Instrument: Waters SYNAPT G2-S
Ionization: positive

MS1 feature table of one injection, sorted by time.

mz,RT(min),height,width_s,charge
138.989,4.57,5.5e2,133,-
285.072,4.57,5.3e2,28,-
163.074,4.65,2.6e3,16,-
235.130,4.65,2.3e3,25,-
237.933,4.65,7.5e2,145,-
229.119,4.70,2.0e3,28,-
183.115,4.70,1.6e3,16,-
165.069,4.70,7.1e2,21,-
243.136,4.70,6.3e2,20,-
290.855,4.70,5.5e2,129,-
281.135,4.70,5.2e2,36,-
195.118,4.70,4.2e2,49,-
287.084,4.70,3.6e2,36,-
497.189,4.70,2.8e2,32,-
191.939,4.78,2.1e3,88,-
112.955,4.78,1.7e3,186,-
372.234,4.78,1.7e3,15,-
167.916,4.78,1.6e3,141,-
236.937,4.78,1.4e3,156,-
545.279,4.78,7.6e2,28,-
184.884,4.78,5.5e2,136,-
365.189,4.78,5.1e2,36,-
223.167,4.78,3.9e2,36,-
192.928,4.78,3.4e2,53,-
309.934,4.84,7.1e2,138,-
131.949,4.84,6.8e2,190,-
214.916,4.84,4.9e2,64,-
270.905,4.84,4.4e2,49,-
261.127,4.84,3.3e2,25,-
110.008,4.84,2.5e2,40,-
208.942,4.90,2.1e3,88,-
165.089,4.90,2.0e3,28,-
196.911,4.90,8.1e2,81,-
269.908,4.90,7.7e2,93,-
305.098,4.90,4.8e2,28,-
151.074,4.98,2.1e3,13,-
125.985,4.98,1.1e3,298,-
102.013,4.98,5.5e2,40,-
453.167,5.04,2.6e3,16,1
149.095,5.04,2.4e3,16,-
131.084,5.04,2.1e3,16,-
271.202,5.04,1.8e3,25,-
253.193,5.04,1.7e3,25,-
121.101,5.04,1.6e3,20,-
133.040,5.04,1.5e3,23,-
180.100,5.04,1.5e3,16,-
163.111,5.04,1.3e3,16,-
394.032,5.04,1.3e3,12,-
311.082,5.04,1.1e3,23,-
209.937,5.04,1.0e3,141,-
255.155,5.04,1.0e3,28,-
370.218,5.04,9.6e2,20,-
223.062,5.04,7.8e2,32,-
265.178,5.04,3.6e2,20,-
181.931,5.12,1.1e3,141,-
191.931,5.12,6.1e2,113,-
367.168,5.12,5.4e2,49,-
201.886,5.12,3.1e2,69,-
247.891,5.12,3.1e2,40,-
301.136,5.12,2.8e2,25,-
151.921,5.17,1.7e3,133,-
407.162,5.17,1.2e3,12,-
144.991,5.17,7.5e2,149,-
567.294,5.17,6.8e2,45,2
263.123,5.17,5.8e2,28,-
279.864,5.17,5.0e2,32,-
303.072,5.17,3.9e2,40,-
187.125,5.17,3.6e2,61,-
288.919,5.17,2.9e2,23,-
143.958,5.17,2.7e2,43,-
245.892,5.25,1.7e3,93,-
218.926,5.25,1.6e3,150,-
250.898,5.25,1.5e3,88,-
309.129,5.25,1.3e3,28,-
159.955,5.25,9.8e2,153,-
149.905,5.25,5.1e2,53,-
101.939,5.25,5.0e2,145,-
114.964,5.25,4.2e2,36,-
293.101,5.25,3.1e2,33,-
173.928,5.25,3.0e2,28,-
158.960,5.31,1.2e3,220,-
135.991,5.31,5.3e2,118,-
156.889,5.31,4.4e2,77,-
116.950,5.31,3.5e2,33,-
287.914,5.31,3.4e2,56,-
410.147,5.31,3.3e2,45,-
175.071,5.31,3.2e2,28,-
287.123,5.37,1.4e3,12,-
117.934,5.37,1.2e3,173,-
177.956,5.37,3.1e2,64,-
112.967,5.37,2.9e2,28,-
254.022,5.45,1.7e3,20,-
179.141,5.45,1.6e3,28,-
130.965,5.45,1.5e3,198,-
177.053,5.45,1.1e3,25,-
141.958,5.45,1.0e3,210,-
227.882,5.45,5.0e2,76,-
193.129,5.45,4.0e2,33,-
156.041,5.45,3.8e2,36,-
414.269,5.45,3.8e2,25,-
192.931,5.45,3.6e2,28,-
169.101,5.45,2.3e2,28,-
401.173,5.50,2.3e3,25,-
192.947,5.50,1.4e3,88,-
209.926,5.50,9.6e2,120,-
286.918,5.50,6.8e2,68,-
126.971,5.58,2.0e3,186,-
289.100,5.58,2.0e3,32,-
305.183,5.58,1.1e3,45,-
142.965,5.58,1.0e3,121,-
114.970,5.58,9.6e2,73,-
223.904,5.58,5.0e2,76,-
193.928,5.58,3.0e2,40,-
167.070,5.64,9.8e2,42,-
222.958,5.64,5.1e2,141,-
213.921,5.64,3.9e2,16,-
589.304,5.72,2.4e3,20,-
130.049,5.72,1.7e3,15,-
415.154,5.72,5.9e2,20,-
119.084,5.78,2.2e3,29,-
461.192,5.78,5.3e2,20,-
239.088,5.84,1.5e3,20,-
467.183,5.92,2.6e3,28,-
128.061,5.92,2.1e3,83,-
183.115,5.92,1.9e3,20,-
117.069,5.92,1.7e3,86,-
227.141,5.92,1.7e3,20,-
155.084,5.92,1.3e3,86,-
349.176,5.92,1.2e3,12,-
296.150,5.92,1.1e3,12,-
399.158,5.92,1.1e3,45,-
236.166,5.92,1.1e3,37,-
165.126,5.92,8.0e2,24,-
217.084,5.92,6.4e2,37,-
245.115,5.98,2.4e3,22,-
259.129,5.98,2.1e3,46,-
203.105,5.98,2.0e3,74,-
449.135,5.98,1.6e3,20,-
309.127,5.98,1.6e3,41,-
461.137,5.98,1.4e3,25,-
279.117,5.98,1.4e3,25,-
229.121,5.98,1.4e3,44,-
175.074,5.98,1.0e3,25,-
303.117,5.98,9.3e2,29,-
199.110,5.98,8.5e2,25,-
161.058,5.98,7.0e2,40,-
280.094,5.98,5.1e2,37,-
211.130,6.06,2.0e3,22,-
369.184,6.06,1.8e3,54,-
469.163,6.06,7.8e2,36,-
229.153,6.06,7.7e2,41,-
471.215,6.12,2.3e3,17,-
221.078,6.12,1.9e3,25,-
351.138,6.12,1.8e3,37,-
333.239,6.12,1.8e3,29,-
121.064,6.12,1.7e3,17,-
233.077,6.12,8.5e2,54,-
141.017,6.12,6.7e2,24,-
499.209,6.20,2.2e3,32,-
471.152,6.20,1.5e3,20,-
355.168,6.20,1.2e3,29,-
159.079,6.20,9.0e2,29,-
217.103,6.20,8.4e2,239,-
280.157,6.20,6.5e2,25,-
409.142,6.26,2.4e3,58,-
141.069,6.26,1.8e3,86,-
157.100,6.26,1.6e3,78,-
115.053,6.26,1.4e3,82,-
189.127,6.26,1.3e3,24,-
317.132,6.26,1.3e3,61,-
296.153,6.26,1.2e3,20,-
321.130,6.26,8.5e2,36,-
303.229,6.26,6.6e2,78,-
203.142,6.32,2.7e3,54,-
189.089,6.32,2.4e3,61,-
237.086,6.32,2.2e3,12,-
185.131,6.32,2.0e3,71,-
383.163,6.32,2.0e3,32,-
105.069,6.32,1.9e3,83,-
479.183,6.32,1.7e3,49,-
399.195,6.32,1.6e3,58,-
129.068,6.32,1.6e3,58,-
397.181,6.32,1.6e3,46,-
232.994,6.32,1.6e3,29,-
161.095,6.32,1.5e3,66,-
171.116,6.32,1.5e3,83,-
225.162,6.32,1.4e3,20,-
251.177,6.32,1.4e3,29,-
211.146,6.32,1.3e3,53,-
143.084,6.32,1.2e3,91,-
293.208,6.32,1.2e3,53,-
167.105,6.32,1.2e3,34,-
169.100,6.32,1.1e3,51,-
197.130,6.32,1.1e3,54,-
179.105,6.32,1.0e3,36,-
203.068,6.32,8.4e2,29,-
142.076,6.32,8.2e2,45,-
153.068,6.32,8.0e2,49,-
429.167,6.40,2.5e3,41,-
195.136,6.40,1.7e3,66,-
